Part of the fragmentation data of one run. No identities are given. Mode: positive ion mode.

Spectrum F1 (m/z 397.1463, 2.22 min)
111.0435=86
137.0595=80
152.0443=83
166.0815=83
167.0671=165
168.0743=134
177.0874=242
209.0768=659
213.1163=156
255.0460=86
333.1249=175
345.1339=181
363.1510=92
397.1445=999

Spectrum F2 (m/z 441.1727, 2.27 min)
130.1067=85
166.0928=74
179.0368=74
185.0804=88
195.0983=69
239.0877=69
240.0690=66
245.1360=121
261.1195=74
277.0526=72
342.1520=69
362.0984=69
383.1817=66
441.1716=999

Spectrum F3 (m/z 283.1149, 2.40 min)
93.0663=35
121.0982=42
125.0942=37
128.0669=30
129.0769=31
141.0873=32
177.1608=31
193.0834=39
209.1151=43
211.0909=53
259.0269=39
265.1395=39
281.1334=330
283.1136=999

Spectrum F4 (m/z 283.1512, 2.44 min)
105.0325=69
163.0735=63
165.0516=29
176.0591=31
193.1316=29
196.1021=29
204.1008=30
224.1391=29
225.0269=30
229.1215=35
265.1424=160
281.0950=47
281.1344=122
283.1499=999

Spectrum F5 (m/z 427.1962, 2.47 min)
111.0426=75
119.0830=81
123.0789=72
133.0577=106
175.0764=75
184.0704=379
193.0846=81
265.1410=999
266.1454=161
298.1143=81
339.1209=81
383.0764=95
425.2100=134
425.2839=81

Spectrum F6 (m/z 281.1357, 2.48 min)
109.0649=63
113.0595=60
142.1283=56
156.0266=60
175.0686=69
198.1201=60
227.7880=56
229.1223=69
251.0821=63
251.1240=96
265.1409=226
279.0848=67
279.1172=96
281.1340=999

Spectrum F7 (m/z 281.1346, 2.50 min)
105.0692=84
121.0275=78
131.0533=78
139.0755=134
176.9466=81
193.0598=84
232.9906=81
262.0842=106
265.1003=118
265.1363=237
270.1304=81
272.1011=81
279.1226=106
281.1337=999

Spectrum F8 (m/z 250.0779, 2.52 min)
98.9736=217
107.0486=183
125.0936=115
149.0928=378
155.0647=119
165.0184=119
179.1059=128
193.0629=115
211.0951=170
213.1684=149
217.1404=136
229.0772=119
232.0720=140
250.0770=999

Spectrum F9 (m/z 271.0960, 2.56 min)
105.0712=666
135.0812=714
141.0708=951
153.0215=690
153.0706=595
155.1032=619
157.0640=595
195.1010=999
211.0683=928
215.1118=690
219.0634=714
221.0607=619
237.1074=976
242.0841=809

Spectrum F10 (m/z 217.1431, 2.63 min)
95.0511=66
95.0827=84
107.0835=170
125.0950=77
133.0990=68
135.0512=84
141.0889=97
167.0267=66
167.1047=93
183.1024=88
199.1288=66
204.0518=66
215.1302=106
217.1417=999

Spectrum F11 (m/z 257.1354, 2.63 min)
99.0334=84
107.0882=78
111.0790=129
123.0392=81
163.0720=111
204.0701=84
205.0808=120
207.1324=117
221.0825=126
237.1101=135
237.1525=126
237.2218=129
255.1209=93
257.1350=999

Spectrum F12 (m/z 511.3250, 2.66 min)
129.1017=122
141.1015=107
181.0486=174
255.1203=107
265.1422=276
266.1437=138
267.1182=115
267.1550=999
268.1555=158
311.1436=111
318.1296=115
337.1102=146
380.6598=107
433.1802=118

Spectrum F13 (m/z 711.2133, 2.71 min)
150.0285=112
167.1013=87
293.1714=90
323.1422=87
339.1028=112
357.1969=90
365.1343=340
366.1373=427
367.1398=174
463.1631=87
467.1036=90
604.3616=101
647.5913=94
711.2083=999

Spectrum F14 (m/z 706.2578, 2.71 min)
125.0565=177
137.0561=118
181.0481=452
182.0535=98
325.0919=118
343.0979=89
344.1042=106
345.1779=89
365.1352=999
366.1393=130
367.1445=174
367.2022=115
462.1367=86
527.1710=124

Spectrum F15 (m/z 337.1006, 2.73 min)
105.0326=54
164.0647=44
171.1052=34
181.0803=34
182.1252=34
221.0838=34
223.0903=48
224.0975=35
227.1615=35
235.0078=38
301.1120=37
317.0478=37
335.1408=37
337.1039=999

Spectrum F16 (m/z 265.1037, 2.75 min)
105.0314=54
119.0469=65
132.1009=54
140.1114=54
158.0923=63
161.0961=58
163.0857=67
193.0211=54
207.0630=186
208.0672=73
225.0789=58
227.1644=54
263.1258=104
265.1021=999

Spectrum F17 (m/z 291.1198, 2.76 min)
101.0589=94
107.0841=101
134.0733=94
135.0813=101
161.0639=98
171.1138=105
185.0994=94
189.0887=113
197.1140=113
207.0571=133
257.0936=129
257.1606=160
273.1668=144
291.1195=999

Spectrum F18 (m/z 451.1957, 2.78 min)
137.0602=100
147.0435=109
167.0686=221
181.0826=98
193.0843=212
241.1034=96
251.1231=102
329.1341=193
346.1375=112
347.1472=999
348.1505=282
359.1445=173
421.1834=410
422.1876=168

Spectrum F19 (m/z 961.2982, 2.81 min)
153.0505=110
181.0475=999
182.0518=174
199.0561=293
343.1010=440
345.0965=92
368.1212=131
495.1409=116
505.1262=211
506.1418=110
523.1470=147
650.1714=95
685.1961=177
957.9924=110

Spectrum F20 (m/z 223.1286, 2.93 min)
109.1015=47
123.0785=79
145.1065=33
163.1315=104
170.0647=34
193.0735=45
205.0782=40
207.1366=86
214.0974=37
214.1210=62
214.1535=39
216.1104=33
221.1106=56
223.1281=999

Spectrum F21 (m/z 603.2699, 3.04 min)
209.0464=173
227.0574=295
245.0676=276
263.0793=100
415.1626=999
416.1663=219
417.1675=52
418.1649=36
433.1658=56

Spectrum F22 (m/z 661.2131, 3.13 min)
149.0599=149
151.0388=120
177.0539=109
181.0480=999
182.0523=250
199.0571=156
273.1128=78
301.1044=210
319.1194=227
341.1965=65
343.1004=286
344.1135=104
351.1812=103
365.1307=325

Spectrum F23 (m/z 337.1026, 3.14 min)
120.0801=45
125.0965=49
145.0802=45
145.0994=52
160.0858=47
168.0639=47
181.1219=45
216.0781=54
219.0929=47
225.1254=45
283.1527=136
301.1573=71
335.1823=110
337.1032=999

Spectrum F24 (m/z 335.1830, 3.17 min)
89.0378=48
105.0333=69
108.0801=56
147.0385=48
149.0593=91
150.0614=69
184.0810=58
185.1210=48
191.0512=56
209.1441=48
263.1313=54
277.0975=58
333.1214=77
335.1805=999

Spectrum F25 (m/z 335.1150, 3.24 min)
105.0353=597
105.0712=329
133.1059=378
149.0562=475
150.0617=767
169.0800=329
230.0650=560
259.1761=341
276.1530=353
299.1397=414
301.2222=390
333.1304=390
333.1685=999
333.2104=414

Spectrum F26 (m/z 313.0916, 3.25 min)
105.0321=335
106.0343=164
117.0709=120
149.0588=999
151.0370=434
165.0643=150
177.0891=414
193.1239=168
223.0746=144
236.1146=164
251.1026=127
279.1378=366
295.0808=298
295.2003=150

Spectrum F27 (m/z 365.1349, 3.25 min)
153.0805=25
161.9906=28
214.0895=26
225.1462=28
227.1614=24
251.1322=41
281.1912=23
321.1938=23
345.1716=30
347.1865=31
349.2029=32
363.1759=60
363.2137=29
365.1345=999

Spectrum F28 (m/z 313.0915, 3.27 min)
105.0317=416
115.0042=84
123.0789=81
127.0789=81
149.0587=999
150.0576=202
163.0399=84
177.0899=254
199.1568=87
228.9477=84
259.1217=93
275.1957=87
294.1764=96
311.1794=87

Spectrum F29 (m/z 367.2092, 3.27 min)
125.1009=31
166.0594=33
195.0995=38
240.1273=47
243.1142=30
254.1088=31
268.1342=35
289.1783=58
290.1257=31
309.1676=36
348.1725=37
365.1346=999
365.1910=388
367.2078=537

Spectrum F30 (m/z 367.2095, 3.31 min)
155.0844=37
167.1026=54
169.1196=48
207.0954=48
223.1351=37
251.1228=192
265.1458=45
273.0989=40
291.1556=90
309.1635=209
365.1344=999
365.1902=237
365.2314=69
367.2080=624

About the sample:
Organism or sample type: Homo sapiens
MS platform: maXis
Study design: Skin swabs from two human subjects were collected over a grid of body sites and time points to map molecules across the skin surface. Beauty products, chemical standards, cosmetic ingredients, human cells and microbe extracts were run as references for molecular networking.
Material: skin swab
Dataset: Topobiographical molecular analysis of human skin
